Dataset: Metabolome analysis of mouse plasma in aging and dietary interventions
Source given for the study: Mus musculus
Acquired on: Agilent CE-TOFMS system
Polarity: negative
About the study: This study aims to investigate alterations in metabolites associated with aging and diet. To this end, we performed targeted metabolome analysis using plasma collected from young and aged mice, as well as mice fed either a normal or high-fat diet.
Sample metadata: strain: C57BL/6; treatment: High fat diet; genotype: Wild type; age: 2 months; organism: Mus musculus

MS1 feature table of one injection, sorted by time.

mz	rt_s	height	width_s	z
60.782	744	3.1e3	5	-
144.991	746	2.8e3	39	-
61.500	746	1.8e3	8	-
682.025	746	1.5e3	14	-
92.191	747	4.7e3	7	-
58.910	747	4.0e3	4	-
92.133	748	1.1e4	17	-
118.287	748	1.9e3	9	-
118.965	748	1.7e3	5	-
92.163	748	5.5e3	9	-
61.218	748	2.3e3	7	-
61.300	748	2.0e3	3	-
120.243	749	5.5e3	7	-
120.537	749	3.6e3	11	-
61.118	749	2.7e3	7	-
155.004	749	2.0e3	35	-
60.113	750	8.8e3	13	-
60.610	750	3.5e3	4	-
58.514	751	2.5e3	5	-
119.568	752	1.5e4	6	-
61.446	752	1.9e3	5	-
92.292	752	3.4e3	9	-
118.085	752	1.8e3	4	-
58.768	753	4.1e3	7	-
124.036	753	2.0e3	19	-
61.583	754	1.7e3	7	-
120.192	754	7.1e3	5	-
120.857	755	2.5e3	5	-
92.359	756	3.1e3	8	-
60.709	757	3.2e3	9	-
62.028	757	2.4e3	9	-
121.336	758	2.0e3	7	-
122.042	758	2.8e3	7	-
61.090	759	3.0e3	3	-
120.748	759	2.8e3	8	-
119.976	760	6.3e3	3	-
60.664	760	3.4e3	5	-
94.991	760	2.2e3	89	-
118.712	760	1.8e3	4	-
60.578	761	3.6e3	5	-
294.976	761	2.2e3	7	-
137.048	762	1.7e3	7	-
92.133	763	1.1e4	5	-
119.900	763	7.2e3	5	-
120.211	763	6.0e3	7	-
58.856	763	4.1e3	9	-
118.187	763	2.0e3	10	-
61.382	763	2.0e3	7	-
58.457	763	1.6e3	7	-
60.555	764	3.9e3	5	-
91.037	764	1.5e3	6	-
58.727	765	4.1e3	5	-
118.870	766	1.6e3	4	-
121.395	767	1.8e3	7	-
61.528	767	1.7e3	6	-
120.563	768	3.6e3	7	-
61.637	768	1.6e3	7	-
61.500	769	1.7e3	4	-
61.756	769	1.5e3	4	-
61.418	769	1.8e3	3	-
61.738	769	1.5e3	5	-
72.994	770	1.5e3	173	-
137.044	771	1.8e3	5	-
92.314	772	3.2e3	7	-
61.624	772	1.6e3	7	-
150.044	772	1.5e3	17	-
60.406	773	4.6e3	5	-
118.237	773	2.0e3	9	-
118.426	773	1.9e3	5	-
77.023	773	1.5e3	5	-
92.147	773	9.8e3	3	-
60.483	773	4.2e3	9	-
118.338	773	2.0e3	7	-
120.537	774	3.6e3	5	-
144.996	774	2.5e3	7	-
59.905	775	8.4e3	6	-
118.363	775	1.8e3	4	-
121.497	775	1.8e3	7	-
118.578	775	1.8e3	8	-
60.891	776	2.5e3	5	-
294.982	776	2.4e3	77	-
682.023	776	1.5e3	29	-
60.121	777	8.6e3	7	-
60.623	777	3.4e3	6	-
120.722	777	3.1e3	3	-
120.818	778	2.8e3	7	-
118.275	778	1.9e3	3	-
61.164	779	2.3e3	7	-
155.005	779	1.8e3	14	-
60.723	779	3.1e3	4	-
60.836	779	2.8e3	6	-
61.236	779	2.2e3	4	-
92.493	779	2.0e3	3	-
61.651	779	1.6e3	5	-
120.192	780	7.1e3	7	-
59.752	781	1.1e4	7	-
60.207	781	6.3e3	11	-
120.985	782	2.3e3	11	-
58.972	783	4.3e3	6	-
60.113	783	8.5e3	7	-
92.342	783	2.9e3	4	-
58.892	784	4.2e3	6	-
60.555	784	3.7e3	3	-
92.376	784	2.6e3	5	-
118.928	784	1.9e3	8	-
194.985	785	3.1e3	11	-
171.005	785	8.5e3	4	-
60.664	785	3.3e3	6	-
61.090	785	3.0e3	12	-
120.857	785	2.8e3	7	-
118.611	785	1.8e3	7	-
124.036	786	1.8e3	7	-
150.049	786	1.6e3	12	-
118.985	787	1.7e3	7	-
59.892	787	8.5e3	5	-
120.614	787	3.4e3	5	-
60.167	788	6.8e3	15	-
118.465	788	1.9e3	7	-
92.133	789	1.0e4	11	-
92.163	789	5.3e3	11	-
122.038	789	2.8e3	7	-
92.516	789	1.8e3	5	-
61.574	789	1.7e3	5	-
60.185	790	6.8e3	57	-
61.127	791	2.6e3	9	-
118.275	791	2.0e3	9	-
118.408	791	1.9e3	4	-
118.490	791	1.8e3	3	-
61.533	791	1.7e3	4	-
118.813	791	1.5e3	5	-
61.774	791	1.5e3	6	-
119.938	793	6.6e3	7	-
59.892	794	8.1e3	5	-
60.791	794	2.7e3	9	-
121.215	794	2.3e3	5	-
61.428	794	1.8e3	9	-
59.672	795	1.4e4	6	-
62.090	795	1.4e3	6	-
137.044	796	2.1e3	9	-
73.028	796	1.4e3	15	-
60.465	797	4.1e3	9	-
144.996	797	2.6e3	5	-
60.873	797	2.7e3	4	-
118.086	797	2.0e3	5	-
106.022	797	1.8e3	19	-
118.673	797	1.8e3	4	-
118.718	797	1.8e3	7	-
91.004	798	4.8e3	110	-
118.845	798	1.7e3	9	-
58.750	799	4.1e3	7	-
194.984	799	2.9e3	11	-
155.000	799	1.9e3	17	-
92.588	799	1.6e3	7	-
60.167	799	6.8e3	7	-
92.516	800	2.0e3	7	-
58.938	801	4.6e3	4	-
118.921	801	1.7e3	6	-
61.090	801	3.2e3	5	-
120.716	801	3.1e3	5	-
121.285	801	2.2e3	5	-
144.992	803	2.7e3	30	-
60.271	803	5.6e3	4	-
61.309	803	2.2e3	5	-
60.275	805	5.7e3	7	-
60.836	805	2.6e3	5	-
60.167	805	7.1e3	8	-
121.651	805	1.5e3	5	-
155.005	806	1.9e3	21	-
344.978	806	1.8e3	339	-
119.721	807	1.0e4	5	-
94.992	808	2.0e3	25	-
59.983	809	1.5e4	7	-
58.634	809	3.9e3	5	-
58.679	809	3.9e3	5	-
121.182	809	2.5e3	5	-
121.561	809	1.6e3	5	-
60.089	809	9.8e3	9	-
60.113	809	8.4e3	5	-
59.937	809	7.5e3	7	-
92.214	809	4.8e3	8	-
194.984	809	3.2e3	67	-
118.839	809	1.5e3	5	-
60.456	810	4.2e3	6	-
58.781	810	4.2e3	8	-
58.736	810	4.2e3	6	-
61.355	810	2.0e3	6	-
137.048	810	1.9e3	12	-
61.829	810	1.5e3	5	-
59.788	811	1.0e4	5	-
58.973	811	4.4e3	7	-
65.998	811	1.4e3	41	-
119.586	811	1.4e4	6	-
59.815	812	9.9e3	6	-
118.876	812	1.6e3	5	-
58.901	813	4.0e3	7	-
150.048	813	1.6e3	7	-
119.989	814	6.3e3	8	-
137.044	814	2.3e3	17	-
58.714	815	4.1e3	11	-
92.269	815	3.6e3	6	-
124.032	815	1.8e3	11	-
61.642	815	1.7e3	5	-
61.606	815	1.6e3	7	-
60.438	815	4.3e3	7	-
120.927	815	2.5e3	10	-
106.022	815	1.8e3	33	-
155.005	815	1.7e3	9	-
60.207	816	6.4e3	13	-
58.848	817	4.0e3	11	-
120.690	817	3.1e3	5	-
91.036	817	1.5e3	8	-
682.021	817	1.5e3	40	-
92.476	818	2.1e3	8	-
121.510	818	1.7e3	4	-
60.954	819	2.5e3	5	-
61.159	819	2.5e3	5	-
121.606	819	1.6e3	7	-
59.752	820	1.1e4	9	-
60.121	820	8.5e3	5	-
121.318	820	2.0e3	9	-
118.281	820	1.9e3	3	-
137.048	820	1.7e3	8	-
58.790	821	4.3e3	8	-
121.734	821	1.6e3	3	-
60.406	821	4.7e3	10	-
58.857	821	4.2e3	5	-
118.180	821	1.9e3	5	-
60.167	822	6.9e3	21	-
120.844	823	2.7e3	11	-
92.538	823	1.8e3	5	-
120.626	824	3.4e3	10	-
61.227	824	2.4e3	7	-
60.248	825	5.7e3	8	-
61.191	826	2.3e3	6	-
124.041	826	2.0e3	6	-
61.747	827	1.6e3	10	-
59.980	827	1.5e4	5	-
60.185	827	6.9e3	12	-
121.138	827	2.7e3	13	-
137.048	827	1.8e3	4	-
61.510	827	1.7e3	5	-
92.219	828	4.2e3	11	-
92.493	828	2.0e3	4	-
199.967	829	2.9e3	4	-
92.425	829	2.5e3	5	-
58.498	829	2.1e3	5	-
106.018	829	1.7e3	5	-
229.013	829	1.4e4	3	-
60.914	829	2.5e3	7	-
61.555	829	1.6e3	7	-
59.662	830	1.4e4	5	-
60.130	830	8.4e3	8	-
58.723	830	4.1e3	9	-
60.864	830	2.7e3	5	-
155.005	830	2.0e3	10	-
61.592	830	1.6e3	4	-
59.983	831	1.4e4	12	-
118.781	831	1.6e3	5	-
187.040	832	9.3e3	13	-
710.051	833	5.0e3	16	-
89.227	833	4.6e3	5	-
92.191	833	5.0e3	71	-
135.028	833	3.4e3	10	-
180.058	834	9.0e3	5	-
89.299	834	3.2e3	7	-
186.041	834	2.6e3	13	-
120.524	835	3.7e3	5	-
118.649	835	1.6e3	5	-
125.002	835	1.5e3	4	-
119.873	836	7.5e3	8	-
61.154	836	2.4e3	8	-
120.965	837	2.4e3	4	-
62.030	837	2.2e3	5	-
121.343	837	2.0e3	5	-
123.986	837	1.4e3	9	-
120.174	837	7.0e3	11	-
58.874	837	3.9e3	8	-
118.591	837	1.7e3	6	-
117.948	837	1.5e3	5	-
58.732	838	3.9e3	4	-
92.639	838	1.5e3	5	-
58.941	839	4.3e3	3	-
60.433	839	4.2e3	5	-
120.499	841	3.7e3	9	-
60.964	841	2.4e3	9	-
59.842	841	9.2e3	7	-
118.350	842	1.8e3	5	-
121.625	842	1.6e3	7	-
62.033	843	2.1e3	5	-
61.656	843	1.5e3	9	-
60.203	843	6.2e3	3	-
124.040	843	1.7e3	9	-
122.036	844	2.8e3	9	-
61.282	844	2.0e3	5	-
118.731	844	1.6e3	5	-
121.279	845	2.0e3	5	-
294.976	845	2.0e3	9	-
60.257	846	5.7e3	5	-
92.482	846	2.2e3	12	-
150.049	846	1.5e3	7	-
60.592	847	3.5e3	3	-
124.036	847	1.8e3	10	-
118.959	848	1.6e3	7	-
119.989	849	6.2e3	5	-
120.799	849	2.8e3	8	-
120.812	849	2.7e3	6	-
61.391	849	1.9e3	13	-
118.490	849	1.9e3	5	-
137.044	849	1.8e3	21	-
117.954	850	1.5e3	4	-
59.802	851	9.6e3	7	-
59.860	851	8.9e3	5	-
120.174	851	7.5e3	7	-
60.610	851	3.4e3	8	-
61.186	851	2.3e3	3	-
294.982	851	2.3e3	7	-
120.448	852	4.2e3	11	-
92.241	852	4.1e3	5	-
60.963	852	2.4e3	6	-
119.982	853	6.2e3	5	-
106.021	853	1.8e3	18	-
61.573	853	1.6e3	5	-
394.978	853	1.4e3	82	-
61.519	853	1.7e3	5	-
144.991	854	2.8e3	61	-
92.314	855	3.2e3	7	-
92.133	855	1.1e4	15	-
59.842	855	8.6e3	5	-
92.214	855	4.2e3	9	-
118.111	855	1.9e3	9	-
61.273	856	2.1e3	7	-
118.972	856	1.7e3	8	-
60.863	857	2.9e3	4	-
294.982	857	2.2e3	8	-
119.816	858	8.2e3	5	-
92.337	859	3.0e3	5	-
92.460	859	2.4e3	8	-
61.154	859	2.3e3	5	-
124.040	859	2.0e3	10	-
118.344	859	2.0e3	5	-
94.991	859	1.9e3	32	-
92.381	861	2.8e3	6	-
91.036	861	1.9e3	7	-
121.484	861	1.8e3	6	-
77.023	861	1.4e3	21	-
121.254	861	2.2e3	6	-
121.305	861	2.1e3	7	-
118.800	861	1.6e3	6	-
121.869	861	1.4e3	8	-
120.888	862	2.6e3	5	-
118.490	862	2.1e3	5	-
92.147	863	1.1e4	7	-
119.746	863	1.0e4	11	-
60.113	863	8.7e3	3	-
61.109	863	2.6e3	3	-
61.328	863	2.0e3	4	-
118.186	863	2.0e3	8	-
118.959	863	1.6e3	7	-
58.919	863	3.8e3	7	-
60.882	864	2.8e3	4	-
120.639	865	3.3e3	11	-
123.991	865	1.6e3	9	-
121.298	866	2.1e3	5	-
155.000	867	2.0e3	20	-
118.446	867	1.7e3	5	-
60.275	867	5.6e3	8	-
58.665	867	4.0e3	6	-
61.090	867	3.3e3	28	-
122.042	868	2.7e3	9	-
92.498	868	1.9e3	7	-
61.218	869	2.3e3	5	-
92.431	869	2.5e3	5	-
92.460	870	2.1e3	7	-
137.044	870	1.7e3	7	-
60.121	871	8.4e3	5	-
60.505	871	4.2e3	5	-
58.901	871	4.0e3	7	-
89.025	871	3.2e3	7	-
118.148	871	2.1e3	11	-
60.723	871	3.0e3	6	-
294.982	871	2.1e3	24	-
155.005	871	1.7e3	44	-
120.174	872	7.4e3	9	-
60.185	872	6.9e3	11	-
124.036	872	1.9e3	13	-
61.428	872	1.8e3	9	-
121.741	872	1.6e3	7	-
119.848	873	7.9e3	8	-
60.691	873	3.2e3	8	-
61.537	873	1.7e3	5	-
61.646	873	1.6e3	5	-
120.614	874	3.2e3	5	-
120.480	875	4.0e3	4	-
60.537	875	3.9e3	5	-
58.508	875	2.7e3	5	-
118.642	875	1.7e3	7	-
121.600	875	1.6e3	4	-
92.616	875	1.5e3	9	-
59.685	875	1.3e4	5	-
118.743	875	1.6e3	14	-
